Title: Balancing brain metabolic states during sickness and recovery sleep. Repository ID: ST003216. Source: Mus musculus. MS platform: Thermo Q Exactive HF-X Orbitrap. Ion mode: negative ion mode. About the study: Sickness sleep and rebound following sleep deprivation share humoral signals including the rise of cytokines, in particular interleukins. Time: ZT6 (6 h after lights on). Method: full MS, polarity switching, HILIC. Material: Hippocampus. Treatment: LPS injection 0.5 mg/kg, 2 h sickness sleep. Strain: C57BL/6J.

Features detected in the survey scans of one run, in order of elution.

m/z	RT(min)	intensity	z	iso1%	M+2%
252.935	5.77	3.6e5	-	-	-
140.919	5.81	5.0e5	-	-	-
80.917	5.83	1.7e6	-	-	-
130.087	5.84	4.2e6	-	-	-
151.040	5.84	6.5e5	-	-	-
142.917	5.86	5.6e5	-	-	-
102.056	5.88	6.8e5	-	-	-
320.092	5.90	3.9e5	-	-	-
91.022	5.92	4.6e6	-	-	-
270.946	5.92	8.7e5	1	7	93
93.001	5.92	7.2e5	-	-	-
96.977	5.92	5.1e5	-	-	-
132.030	5.96	5.8e5	-	-	-
115.040	5.98	9.4e5	-	-	-
174.957	5.98	5.4e5	-	-	-
136.101	5.98	5.1e5	-	-	-
270.102	5.98	3.4e5	-	-	-
121.029	6.01	4.2e6	-	-	-
143.108	6.01	3.4e6	-	-	-
85.029	6.01	1.1e6	-	-	-
264.109	6.01	5.2e5	1	10	-
78.959	6.01	4.5e5	-	-	-
157.123	6.03	4.6e6	-	-	-
101.061	6.03	4.4e6	-	-	-
73.029	6.03	2.0e6	-	-	-
169.098	6.03	1.1e6	-	-	-
155.046	6.03	6.5e5	-	-	-
178.072	6.03	5.7e5	-	-	-
94.990	6.03	4.1e5	-	-	-
317.100	6.03	3.2e5	-	-	-
116.072	6.05	4.7e5	-	-	-
202.108	6.05	3.6e5	1	10	-
84.009	6.11	1.2e6	-	-	-
174.957	6.13	6.1e5	-	-	-
78.959	6.13	4.0e5	-	-	-
121.050	6.13	3.0e5	-	-	-
151.026	6.16	5.8e5	-	-	-
174.957	6.20	6.6e5	-	-	-
143.108	6.22	3.4e6	-	-	-
708.349	6.22	3.6e5	3	112	-
94.990	6.22	3.5e5	-	-	-
93.034	6.24	4.0e6	-	-	-
138.020	6.24	3.5e6	-	-	-
147.030	6.24	9.7e5	-	-	-
166.994	6.26	1.2e6	-	-	-
85.029	6.26	1.1e6	-	-	-
95.980	6.26	9.3e5	-	-	-
115.040	6.26	9.3e5	-	-	-
135.031	6.28	2.4e6	-	-	-
171.139	6.28	1.5e6	-	-	-
87.009	6.28	6.3e5	-	-	-
123.022	6.28	5.9e5	-	-	-
389.049	6.28	3.1e5	-	-	-
84.009	6.30	1.3e6	-	-	-
111.009	6.30	1.1e6	-	-	-
478.161	6.30	8.9e5	1	17	-
268.071	6.30	3.9e5	-	-	-
449.024	6.30	3.5e5	1	21	-
535.154	6.30	3.2e5	1	33	-
66.769	6.30	2.7e5	-	-	-
73.029	6.32	2.0e6	-	-	-
391.065	6.32	5.4e5	1	14	-
78.959	6.32	4.9e5	-	-	-
138.020	6.33	3.6e6	-	-	-
143.108	6.33	3.4e6	-	-	-
85.029	6.33	1.0e6	-	-	-
76.970	6.35	8.2e5	-	-	-
93.001	6.35	7.6e5	-	-	-
254.015	6.35	3.7e5	-	-	-
87.009	6.37	7.4e5	-	-	-
102.056	6.37	6.9e5	-	-	-
107.036	6.37	4.5e5	-	-	-
350.109	6.37	3.8e5	1	17	-
132.057	6.37	2.9e5	-	-	-
199.170	6.39	8.8e5	-	-	-
105.019	6.39	4.7e5	-	-	-
73.029	6.41	1.9e6	-	-	-
163.061	6.41	1.1e6	-	-	-
154.057	6.43	3.4e6	-	-	-
173.009	6.43	1.5e6	-	-	-
174.956	6.43	1.0e6	-	-	-
172.958	6.43	5.9e5	-	-	-
123.022	6.45	6.5e5	-	-	-
390.134	6.45	3.4e5	1	15	-
87.045	6.47	3.3e6	-	-	-
129.092	6.47	2.5e6	-	-	-
147.030	6.47	1.3e6	-	-	-
152.996	6.47	1.2e6	-	-	-
95.980	6.47	1.0e6	-	-	-
87.009	6.47	9.0e5	-	-	-
170.997	6.47	8.8e5	-	-	-
76.970	6.47	8.3e5	-	-	-
102.056	6.47	7.7e5	-	-	-
123.902	6.48	3.3e5	-	-	-
148.044	6.50	1.9e6	-	-	-
163.061	6.50	1.8e6	1	7	-
85.029	6.54	1.0e6	-	-	-
208.934	6.54	8.1e5	-	-	-
76.970	6.54	7.8e5	-	-	-
136.040	6.54	2.7e5	-	-	-
173.057	6.56	5.4e5	-	-	-
78.959	6.56	4.6e5	-	-	-
87.009	6.58	8.3e5	-	-	-
143.108	6.60	3.1e6	-	-	-
372.971	6.60	1.0e6	-	-	-
147.030	6.62	1.4e6	-	-	-
196.065	6.62	1.0e6	-	-	-
123.022	6.62	5.8e5	-	-	-
222.098	6.62	5.1e5	-	-	-
135.045	6.62	2.7e5	-	-	-
106.041	6.65	3.2e6	-	-	-
208.986	6.65	3.0e6	-	-	-
132.057	6.65	2.8e6	-	-	-
109.041	6.65	1.4e6	-	-	-
148.052	6.65	1.1e6	-	-	-
159.067	6.65	1.0e6	-	-	-
171.067	6.65	9.4e5	-	-	-
136.051	6.65	8.4e5	-	-	-
134.036	6.65	7.9e5	-	-	-
83.025	6.65	7.8e5	-	-	-
150.067	6.65	5.3e5	-	-	-
120.057	6.65	4.2e5	-	-	-
124.051	6.65	4.2e5	-	-	-
91.030	6.65	4.1e5	-	-	-
189.078	6.65	3.6e5	-	-	-
187.061	6.65	2.7e5	-	-	-
258.075	6.69	5.0e5	-	-	-
226.012	6.69	4.7e5	-	-	-
215.033	6.69	3.3e5	-	-	-
174.957	6.71	1.1e6	-	-	-
87.009	6.71	9.1e5	-	-	-
142.998	6.71	6.7e5	-	-	-
489.239	6.71	3.2e5	1	26	-
196.065	6.73	1.7e6	-	-	-
89.024	6.73	1.7e6	-	-	-
123.022	6.73	6.4e5	-	-	-
165.019	6.75	1.0e6	-	-	-
115.040	6.77	8.7e5	-	-	-
143.108	6.79	3.0e6	-	-	-
208.935	6.79	2.2e6	-	-	-
187.097	6.79	6.3e5	1	11	-
123.022	6.81	6.1e5	-	-	-
316.981	6.81	4.6e5	-	-	-
203.083	6.82	3.1e6	1	11	4
239.004	6.82	6.0e5	-	-	-
197.808	6.84	6.7e5	-	-	-
195.811	6.84	4.8e5	-	-	-
101.061	6.86	3.8e6	-	-	-
242.078	6.86	2.1e6	1	9	-
248.054	6.86	1.9e6	-	-	-
174.957	6.86	1.7e6	-	-	-
117.019	6.86	9.0e5	-	-	-
132.868	6.86	5.5e5	-	-	-
247.060	6.86	3.7e5	-	-	-
173.009	6.88	4.1e6	1	7	-
278.055	6.88	1.4e6	1	9	35
178.054	6.88	5.8e5	-	-	-
212.023	6.88	4.2e5	-	-	-
293.997	6.88	3.7e5	-	-	-
94.990	6.88	3.6e5	-	-	-
181.029	6.90	2.0e6	1	5	5
215.033	6.92	8.4e5	1	9	34
112.988	6.92	6.1e5	-	-	-
189.040	6.92	5.9e5	-	-	-
286.912	6.92	5.9e5	-	-	-
208.935	6.94	3.8e6	-	-	-
196.065	6.94	2.8e6	1	7	5
243.062	6.94	2.6e6	1	9	-
256.059	6.94	1.7e6	1	10	32
210.932	6.94	1.6e6	-	-	-
89.024	6.94	1.5e6	-	-	-
87.009	6.94	1.5e6	-	-	-
294.993	6.94	1.4e6	1	6	-
226.012	6.94	1.1e6	1	7	36
92.928	6.94	1.0e6	-	-	-
330.919	6.94	9.6e5	1	25	39
94.925	6.94	7.6e5	-	-	-
312.908	6.94	7.2e5	1	30	44
258.921	6.94	6.9e5	-	-	-
93.001	6.94	6.9e5	-	-	-
130.957	6.94	6.6e5	-	-	-
70.946	6.94	4.5e5	-	-	-
232.925	6.94	4.2e5	-	-	-
209.934	6.94	3.7e5	1	12	38
198.954	6.94	3.6e5	-	-	-
188.093	6.94	3.2e5	-	-	-
72.943	6.94	3.1e5	-	-	-
276.931	6.94	2.9e5	-	-	-
211.039	6.94	2.9e5	-	-	-
153.030	6.94	2.8e5	-	-	-
147.030	6.96	2.5e6	-	-	-
181.029	6.96	2.0e6	-	-	-
142.998	6.96	1.5e6	1	5	-
145.014	6.96	9.6e5	-	-	-
189.004	6.96	8.6e5	-	-	-
99.009	6.96	8.2e5	-	-	-
161.009	6.96	2.7e5	-	-	-
101.061	6.97	3.9e6	-	-	-
317.099	6.97	1.6e6	1	12	-
135.030	6.97	1.5e6	-	-	-
134.865	6.97	3.0e5	-	-	-
106.041	6.99	1.0e6	-	-	-
138.020	7.01	3.5e6	-	-	-
115.040	7.01	7.8e5	1	7	-
174.957	7.03	1.4e6	-	-	-
116.072	7.05	4.6e6	-	-	-
94.991	7.05	3.0e5	-	-	-
158.046	7.05	3.0e5	2	14	-
143.108	7.07	3.2e6	-	-	-
252.066	7.09	8.8e5	1	8	7
168.050	7.09	5.8e5	-	-	-
73.029	7.11	1.8e6	-	-	-
171.139	7.11	1.6e6	-	-	-
76.970	7.11	9.2e5	-	-	-
123.902	7.11	4.0e5	-	-	-
101.024	7.13	8.3e5	-	-	-
157.123	7.14	4.5e6	-	-	-
93.001	7.14	7.7e5	-	-	-
336.898	7.14	4.5e5	1	23	-
138.020	7.16	3.5e6	-	-	-
87.045	7.16	3.3e6	-	-	-
147.030	7.16	2.6e6	-	-	-
129.092	7.16	2.5e6	-	-	-
172.958	7.16	1.3e6	-	-	-
115.040	7.16	8.5e5	-	-	-
143.108	7.18	3.2e6	-	-	-
333.096	7.18	8.5e5	1	8	-
102.056	7.18	7.3e5	-	-	-
111.020	7.18	6.9e5	-	-	-
377.142	7.18	3.0e5	-	-	-
135.045	7.18	2.6e5	-	-	-
151.061	7.20	1.4e6	1	5	-
101.024	7.20	8.9e5	-	-	-
156.946	7.20	4.9e5	-	-	-
152.996	7.22	7.1e5	-	-	-
287.052	7.26	1.5e6	1	9	-
209.030	7.26	8.9e5	-	-	-
111.020	7.26	8.7e5	-	-	-
185.012	7.26	2.6e5	-	-	-
114.056	7.28	2.5e6	-	-	-
115.040	7.30	8.4e5	-	-	-
94.990	7.30	3.9e5	-	-	-
93.001	7.31	8.1e5	-	-	-
156.946	7.31	5.4e5	-	-	-
239.004	7.31	2.7e5	-	-	-
139.984	7.33	2.1e6	-	-	-
76.970	7.33	8.9e5	-	-	-
211.001	7.33	7.5e5	-	-	-
121.029	7.35	4.2e6	-	-	-
114.056	7.37	4.3e6	1	5	-
120.070	7.37	3.4e6	-	-	-
173.009	7.39	9.3e5	-	-	-
165.040	7.41	2.1e6	-	-	-
168.078	7.41	2.6e5	-	-	-
211.001	7.43	3.3e6	1	5	-
115.076	7.46	4.5e6	-	-	-
94.990	7.46	8.4e5	-	-	-
190.051	7.46	3.3e5	-	-	-
209.030	7.50	1.5e6	-	-	-
89.024	7.50	1.3e6	-	-	-
76.970	7.50	9.1e5	-	-	-
194.906	7.50	2.9e5	-	-	-
157.123	7.52	4.5e6	-	-	-
138.020	7.52	3.6e6	-	-	-
129.092	7.52	2.5e6	-	-	-
174.957	7.52	2.3e6	-	-	-
95.980	7.52	1.1e6	-	-	-
102.056	7.52	7.6e5	-	-	-
116.928	7.52	4.8e5	-	-	-
381.031	7.52	2.7e5	-	-	-
197.022	7.54	1.4e6	1	5	-
174.041	7.54	8.8e5	-	-	-
199.170	7.54	8.8e5	-	-	-
167.021	7.56	3.1e6	1	6	-
101.061	7.58	4.1e6	-	-	-
173.009	7.58	1.1e6	-	-	-
185.012	7.58	9.4e5	-	-	-
115.040	7.58	8.4e5	1	7	-
139.023	7.58	2.8e5	-	-	-
282.084	7.60	2.9e6	1	12	-
129.092	7.60	2.4e6	-	-	-
111.009	7.60	1.9e6	-	-	-
71.014	7.60	6.6e5	-	-	-
182.073	7.63	1.7e6	-	-	-
179.056	7.63	4.5e5	-	-	-
89.024	7.65	1.3e6	-	-	-
361.007	7.65	3.6e5	-	-	-
128.035	7.67	4.1e6	-	-	-
165.040	7.67	1.4e6	-	-	-
85.029	7.67	1.3e6	-	-	-
174.041	7.67	7.8e5	-	-	-
115.076	7.69	4.6e6	-	-	-
222.098	7.69	2.7e6	1	7	-
96.970	7.69	2.7e6	-	-	-
226.996	7.69	1.9e6	-	-	-
101.024	7.69	1.6e6	1	4	-
115.040	7.69	8.7e5	-	-	-
228.993	7.69	7.2e5	-	-	-
78.959	7.69	5.2e5	-	-	-
160.098	7.69	4.2e5	-	-	-
208.986	7.69	2.9e5	-	-	-
166.051	7.69	2.7e5	-	-	-
146.082	7.69	2.6e5	-	-	-
157.123	7.71	4.6e6	-	-	-
341.172	7.71	5.1e5	1	21	-
343.178	7.71	4.6e5	1	11	-
159.077	7.73	1.7e6	1	6	-
173.009	7.73	1.3e6	-	-	-
142.999	7.73	1.2e6	1	5	-
351.199	7.73	8.1e5	1	10	-
391.154	7.73	5.2e5	1	19	32
254.015	7.73	4.8e5	-	-	-
393.161	7.73	4.5e5	1	14	27
437.070	7.73	3.9e5	1	15	-
156.946	7.75	7.7e5	-	-	-
189.090	7.75	6.3e5	-	-	-
401.182	7.77	8.8e5	-	-	-
212.076	7.77	2.8e5	-	-	-
121.029	7.78	4.0e6	-	-	-
73.029	7.78	2.1e6	-	-	-
93.001	7.78	8.2e5	-	-	-
99.009	7.84	8.4e5	1	6	-
93.001	7.86	7.9e5	-	-	-
217.004	7.86	3.0e5	-	-	-
390.981	7.86	2.7e5	-	-	-
195.051	7.88	2.3e6	1	6	-
171.139	7.88	1.5e6	-	-	-
174.957	7.90	2.9e6	1	2	-
157.037	7.90	9.5e5	-	-	-
173.093	7.92	6.6e5	-	-	-
129.092	7.95	2.4e6	-	-	-
102.056	7.95	8.2e5	-	-	-
363.023	7.95	2.9e5	-	-	-
181.072	7.97	4.4e6	1	5	-
173.093	7.99	1.3e6	1	8	-
381.031	7.99	2.8e5	-	-	-
174.957	8.01	3.0e6	-	-	-
383.047	8.01	1.4e6	-	-	-
199.170	8.01	9.8e5	-	-	-
78.959	8.01	5.4e5	-	-	-
138.020	8.03	3.6e6	-	-	-
171.139	8.03	1.6e6	-	-	-
84.009	8.03	1.4e6	-	-	-
156.946	8.03	9.2e5	-	-	-
348.087	8.03	3.5e5	-	-	-
93.001	8.05	8.9e5	-	-	-
175.025	8.07	4.5e6	-	-	-
500.126	8.07	7.9e5	1	20	-
518.136	8.07	3.6e5	1	25	-
290.088	8.09	1.2e6	1	12	-
617.205	8.09	5.5e5	1	30	-
170.046	8.09	4.6e5	-	-	-
519.187	8.09	3.7e5	1	23	-
226.996	8.10	8.2e5	-	-	-
320.092	8.10	3.8e5	1	17	-
107.036	8.10	3.2e5	-	-	-
228.993	8.10	2.9e5	-	-	-
165.040	8.12	2.8e6	1	6	-
173.009	8.12	1.1e6	-	-	-
99.009	8.12	1.0e6	-	-	-
94.991	8.12	3.9e5	-	-	-
209.030	8.14	2.5e6	1	7	-
401.057	8.14	1.0e6	1	17	-
156.946	8.14	1.0e6	-	-	-
190.036	8.14	9.3e5	-	-	-
333.050	8.14	3.5e5	-	-	-
115.076	8.16	4.6e6	-	-	-
157.123	8.16	4.5e6	-	-	-
101.061	8.16	4.1e6	-	-	-
138.020	8.16	3.6e6	-	-	-
143.108	8.16	3.2e6	-	-	-
111.009	8.16	2.8e6	-	-	-
71.014	8.16	6.1e5	-	-	-
121.029	8.18	4.4e6	-	-	-
83.014	8.18	4.4e5	-	-	-
347.103	8.18	3.1e5	-	-	-
115.004	8.20	1.1e6	-	-	-
73.029	8.22	1.9e6	-	-	-
175.043	8.24	8.2e5	-	-	-
175.005	8.24	5.3e5	-	-	-
76.970	8.26	8.0e5	-	-	-
234.923	8.26	5.9e5	-	-	-
356.976	8.26	5.3e5	-	-	-
102.020	8.26	3.8e5	-	-	-
105.936	8.26	3.6e5	-	-	-
99.009	8.27	1.1e6	-	-	-
365.036	8.27	9.4e5	-	-	-
174.899	8.27	5.8e5	-	-	-
278.998	8.27	4.6e5	-	-	-
86.001	8.27	3.1e5	-	-	-
87.045	8.29	3.0e6	-	-	-
175.044	8.29	2.3e6	-	-	-
135.030	8.29	2.1e6	-	-	-
118.051	8.29	1.4e6	-	-	-
89.024	8.29	1.2e6	-	-	-
112.988	8.29	1.0e6	-	-	-
172.958	8.29	8.7e5	-	-	-
172.901	8.29	6.6e5	-	-	-
175.033	8.29	4.0e5	-	-	-
207.015	8.29	3.8e5	-	-	-
